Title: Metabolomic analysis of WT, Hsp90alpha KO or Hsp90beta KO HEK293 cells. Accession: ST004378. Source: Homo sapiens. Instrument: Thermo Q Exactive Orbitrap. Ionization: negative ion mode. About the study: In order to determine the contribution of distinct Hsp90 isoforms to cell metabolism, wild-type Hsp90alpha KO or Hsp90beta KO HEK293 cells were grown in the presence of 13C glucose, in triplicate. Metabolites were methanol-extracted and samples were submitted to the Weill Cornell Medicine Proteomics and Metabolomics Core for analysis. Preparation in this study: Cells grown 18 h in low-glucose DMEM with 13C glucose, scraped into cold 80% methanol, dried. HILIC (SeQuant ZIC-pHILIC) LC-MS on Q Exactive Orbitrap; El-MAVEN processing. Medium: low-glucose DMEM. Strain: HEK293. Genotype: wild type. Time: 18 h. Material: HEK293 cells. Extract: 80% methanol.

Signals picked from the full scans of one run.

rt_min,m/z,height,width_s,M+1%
6.98,177.031,3.0e4,12,-
7.00,144.030,2.6e5,16,-
7.00,86.308,1.2e5,12,-
7.00,358.065,1.2e5,19,-
7.00,218.089,9.7e4,15,-
7.00,130.127,9.5e4,17,-
7.00,130.103,6.1e4,27,-
7.00,95.260,5.8e4,5,-
7.00,316.071,5.7e4,17,-
7.00,98.657,4.6e4,11,-
7.00,146.943,3.4e4,7,-
7.00,174.041,3.4e4,7,-
7.02,88.040,3.1e5,16,-
7.02,218.114,2.1e5,15,-
7.02,371.180,1.5e5,13,-
7.02,218.112,1.3e5,17,-
7.02,452.171,3.7e4,12,-
7.04,131.084,3.4e5,18,-
7.04,128.072,8.3e4,71,-
7.04,343.172,8.1e4,13,-
7.04,132.057,5.8e4,5,-
7.04,447.167,5.1e4,12,-
7.04,627.230,4.8e4,7,-
7.04,431.188,4.6e4,7,-
7.04,425.176,4.3e4,8,-
7.06,283.164,3.6e5,11,15
7.06,294.094,2.2e5,17,-
7.06,365.167,9.0e4,10,-
7.06,252.083,8.6e4,18,-
7.06,453.183,4.9e4,12,-
7.08,272.099,2.7e5,26,16
7.08,370.080,1.9e5,23,-
7.08,188.046,1.7e5,15,-
7.08,359.150,1.0e5,12,-
7.08,214.070,9.1e4,13,-
7.08,441.153,8.7e4,12,-
7.08,196.073,8.0e4,13,-
7.08,334.086,5.5e4,12,-
7.08,193.096,4.6e4,10,-
7.08,264.032,4.6e4,13,-
7.08,188.194,4.3e4,11,-
7.10,129.019,2.2e5,229,-
7.10,246.066,7.0e4,16,-
7.10,190.043,6.5e4,12,-
7.10,523.156,4.2e4,9,-
7.10,328.069,3.6e4,20,-
7.10,299.138,3.2e4,6,-
7.10,148.040,3.0e4,21,-
7.10,318.055,2.9e4,10,-
7.10,269.212,2.7e4,34,-
7.12,198.075,1.2e5,18,-
7.12,226.075,6.9e4,13,-
7.12,174.077,4.0e4,11,-
7.12,330.058,3.8e4,16,-
7.12,192.067,3.3e4,19,-
7.12,252.145,2.8e4,7,-
7.12,295.097,2.7e4,5,-
7.14,155.002,2.5e5,17,-
7.14,354.102,1.2e5,21,-
7.14,124.004,1.0e5,215,-
7.14,147.066,9.4e4,13,-
7.14,215.065,6.6e4,20,-
7.14,346.035,4.4e4,20,-
7.16,212.054,1.3e5,11,-
7.16,133.061,9.6e4,14,-
7.16,452.083,6.6e4,21,-
7.16,152.072,3.6e4,14,-
7.16,234.036,3.5e4,10,-
7.16,288.040,3.4e4,17,-
7.18,130.073,4.8e4,16,-
7.18,188.010,4.6e4,14,-
7.18,126.936,2.7e4,38,-
7.20,121.051,2.1e5,15,-
7.20,148.007,1.0e5,16,-
7.20,185.085,5.0e4,10,-
7.20,119.039,4.3e4,6,-
7.20,167.056,4.0e4,12,-
7.20,274.097,3.8e4,14,-
7.20,135.031,3.0e4,15,-
7.20,371.083,3.0e4,18,-
7.22,222.937,4.5e4,17,-
7.22,280.978,4.0e4,14,-
7.22,198.976,3.9e4,36,-
7.22,178.015,3.6e4,15,-
7.22,142.754,3.1e4,19,-
7.22,294.057,2.9e4,12,-
7.24,176.981,4.6e4,35,-
7.24,300.010,2.9e4,15,-
7.24,286.974,2.9e4,15,-
7.26,223.020,3.4e5,66,7
7.26,144.067,2.3e5,20,-
7.26,283.029,1.4e5,21,15
7.26,169.062,1.2e5,19,-
7.26,256.996,6.8e4,16,-
7.26,248.021,6.6e4,13,-
7.26,328.984,4.0e4,14,-
7.26,345.015,3.9e4,15,-
7.26,436.105,3.8e4,17,-
7.26,162.042,3.6e4,15,-
7.26,133.052,3.5e4,5,-
7.26,270.003,3.4e4,8,-
7.26,189.031,3.4e4,41,-
7.26,209.004,3.0e4,23,-
7.26,103.015,2.7e4,20,-
7.28,193.082,6.9e4,15,-
7.28,132.982,6.4e4,25,-
7.28,272.075,4.7e4,13,-
7.28,284.990,3.1e4,23,-
7.28,387.026,2.8e4,10,-
7.28,192.042,2.8e4,20,-
7.28,188.000,2.8e4,9,-
7.28,145.014,2.7e4,15,-
7.31,299.006,2.9e5,21,-
7.31,204.971,7.0e4,22,-
7.31,216.088,7.0e4,25,-
7.31,274.962,6.4e4,18,-
7.31,119.030,4.3e4,10,-
7.31,234.976,3.5e4,34,-
7.31,250.996,3.1e4,14,-
7.31,235.072,2.9e4,9,-
7.33,174.992,2.2e5,45,-
7.33,193.028,1.4e5,18,-
7.33,190.018,7.7e4,14,-
7.33,187.010,5.5e4,33,-
7.33,463.012,3.8e4,10,-
7.33,141.011,3.5e4,14,-
7.35,359.015,3.8e4,21,-
7.35,356.965,3.7e4,15,-
7.35,133.052,3.6e4,13,-
7.35,338.998,3.6e4,14,-
7.35,236.992,2.9e4,11,-
7.37,345.094,6.7e4,14,-
7.37,234.055,3.7e4,13,-
7.37,449.092,3.4e4,13,-
7.37,203.091,3.0e4,10,-
7.39,367.089,1.7e5,18,-
7.39,307.068,9.8e4,18,-
7.39,225.064,5.0e4,26,-
7.39,141.023,3.4e4,20,-
7.39,173.093,3.0e4,13,-
7.41,172.062,1.1e5,16,-
7.41,263.054,6.0e4,13,-
7.41,443.075,5.3e4,19,-
7.41,119.039,4.8e4,26,-
7.41,414.148,3.9e4,14,-
7.41,187.072,3.8e4,31,-
7.43,326.125,1.9e5,13,14
7.43,94.990,1.9e5,18,-
7.43,361.072,1.1e5,16,-
7.43,288.060,7.4e4,12,-
7.43,239.009,3.7e4,10,-
7.43,130.015,2.7e4,35,-
7.45,261.041,2.3e5,15,12
7.45,199.039,2.2e5,12,-
7.45,429.154,1.3e5,10,-
7.45,407.173,5.6e4,11,-
7.45,301.059,5.6e4,14,-
7.45,343.044,5.2e4,16,-
7.45,204.080,4.2e4,12,-
7.45,271.070,3.7e4,16,-
7.45,389.071,3.1e4,15,-
7.45,219.007,2.8e4,25,-
7.47,374.116,2.1e5,10,-
7.47,188.036,1.8e5,14,-
7.47,196.029,1.4e5,12,-
7.47,456.119,5.8e4,10,-
7.47,239.060,5.1e4,18,-
7.47,323.042,4.4e4,14,-
7.47,288.120,3.6e4,10,-
7.47,283.078,3.2e4,19,-
7.47,434.124,3.1e4,11,-
7.47,292.053,3.0e4,10,-
7.47,184.020,2.7e4,9,-
7.47,145.026,2.7e4,23,-
7.49,306.033,3.3e5,15,-
7.49,155.002,3.0e5,47,-
7.49,319.077,2.9e5,10,9
7.49,233.021,1.6e5,18,-
7.49,149.043,1.2e5,12,-
7.49,207.999,8.8e4,11,-
7.49,100.040,6.9e4,16,-
7.49,256.059,6.4e4,28,-
7.49,178.018,6.0e4,12,-
7.49,149.041,5.5e4,12,-
7.49,246.021,4.9e4,14,-
7.49,401.080,4.3e4,7,-
7.49,223.082,4.2e4,19,-
7.49,220.083,3.9e4,31,-
7.49,352.134,3.9e4,9,-
7.49,288.006,3.3e4,7,-
7.49,116.051,3.1e4,11,-
7.49,352.042,2.9e4,10,-
7.49,152.072,2.8e4,14,-
7.49,346.025,2.7e4,9,-
7.51,206.002,2.6e5,14,-
7.51,312.050,1.9e5,12,-
7.51,372.059,8.2e4,19,-
7.51,270.040,7.9e4,11,-
7.51,232.026,7.4e4,12,-
7.51,216.031,6.8e4,15,-
